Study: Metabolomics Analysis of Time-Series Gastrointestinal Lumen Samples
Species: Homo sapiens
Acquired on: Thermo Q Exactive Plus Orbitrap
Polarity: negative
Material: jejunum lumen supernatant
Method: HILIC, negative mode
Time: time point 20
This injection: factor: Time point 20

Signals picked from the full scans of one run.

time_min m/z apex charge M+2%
2.91 130.049 2.2e5 - -
2.91 147.065 1.1e5 - -
2.91 249.031 1.1e5 - -
2.91 118.034 1.0e5 - -
2.91 216.960 9.1e4 - -
2.91 165.036 8.7e4 - -
2.91 230.989 7.8e4 1 34
2.91 291.105 6.5e4 - -
2.92 199.021 7.5e4 - -
2.92 259.060 2.0e5 1 -
2.92 219.049 1.9e5 1 -
2.93 130.049 3.6e5 - -
2.93 101.932 3.3e5 - -
2.93 117.018 1.9e5 - -
2.93 232.930 1.4e5 - -
2.93 194.016 1.4e5 - -
2.93 132.995 9.5e4 - -
2.93 157.049 9.5e4 - -
2.93 145.030 9.3e4 - -
2.93 293.177 8.5e4 - -
2.93 159.065 7.7e4 - -
2.93 138.018 6.9e4 - -
2.94 239.996 5.5e5 1 5
2.94 263.022 3.4e5 - -
2.94 165.018 3.2e5 - -
2.94 247.998 1.7e5 - -
2.94 117.927 1.4e5 - -
2.94 85.003 1.3e5 - -
2.94 230.012 1.1e5 - -
2.94 326.186 9.1e4 - -
2.94 98.905 8.8e4 - -
2.94 129.018 6.5e4 - -
2.94 339.199 6.5e4 - -
2.94 98.938 1.3e5 - -
2.94 272.990 6.8e4 - -
2.94 173.961 2.3e5 - -
2.94 196.024 8.9e4 - -
2.95 311.168 4.7e5 1 5
2.95 187.940 4.5e5 - -
2.95 325.183 4.2e5 - -
2.95 265.147 2.1e5 - -
2.95 297.152 1.8e5 - -
2.95 87.007 1.7e5 - -
2.95 117.054 1.4e5 - -
2.95 75.007 1.4e5 - -
2.95 232.923 1.0e5 - -
2.95 235.907 9.2e4 - -
2.95 145.922 9.2e4 - -
2.95 242.175 7.5e4 - -
2.95 112.014 7.1e4 - -
2.95 215.055 6.5e4 - -
2.96 140.984 1.8e5 - -
2.96 96.958 1.7e5 - -
2.96 172.956 1.4e5 - -
2.96 145.049 1.2e5 - -
2.96 132.866 3.9e5 - -
2.96 121.028 1.1e5 - -
2.97 193.060 7.9e4 - -
2.98 115.013 1.6e5 - -
2.98 94.979 6.6e4 - -
2.99 189.056 9.5e4 - -
2.99 139.037 6.6e4 - -
2.99 132.866 4.0e5 - -
2.99 102.955 1.5e5 - -
2.99 111.005 1.2e5 - -
2.99 173.925 7.9e4 - -
2.99 229.936 7.7e4 - -
3.00 92.926 1.5e5 - -
3.00 203.072 7.2e4 - -
3.00 94.923 1.3e5 - -
3.00 68.994 8.0e4 - -
3.01 134.893 2.1e5 - -
3.01 182.044 1.3e5 - -
3.01 204.065 1.3e5 - -
3.01 177.912 7.7e4 - -
3.01 223.899 6.9e4 - -
3.02 138.986 8.6e4 - -
3.02 142.977 7.9e4 - -
3.03 221.902 2.2e5 - -
3.03 174.963 1.3e5 - -
3.03 85.003 1.2e5 - -
3.03 84.007 2.3e5 - -
3.03 107.011 7.4e4 - -
3.05 92.926 2.9e5 - -
3.05 213.878 8.0e4 - -
3.06 135.009 7.3e4 - -
3.06 160.934 2.8e5 - -
3.06 133.990 2.6e5 - -
3.06 103.038 2.5e5 - -
3.06 94.923 1.9e5 - -
3.06 119.945 8.8e4 - -
3.06 568.293 8.0e4 1 -
3.06 159.938 7.7e4 - -
3.06 92.926 2.9e5 - -
3.06 116.919 1.5e5 - -
3.07 113.925 6.6e4 - -
3.07 94.923 2.0e5 - -
3.08 132.866 3.9e5 - -
3.09 116.927 3.9e5 - -
3.09 153.014 7.9e4 - -
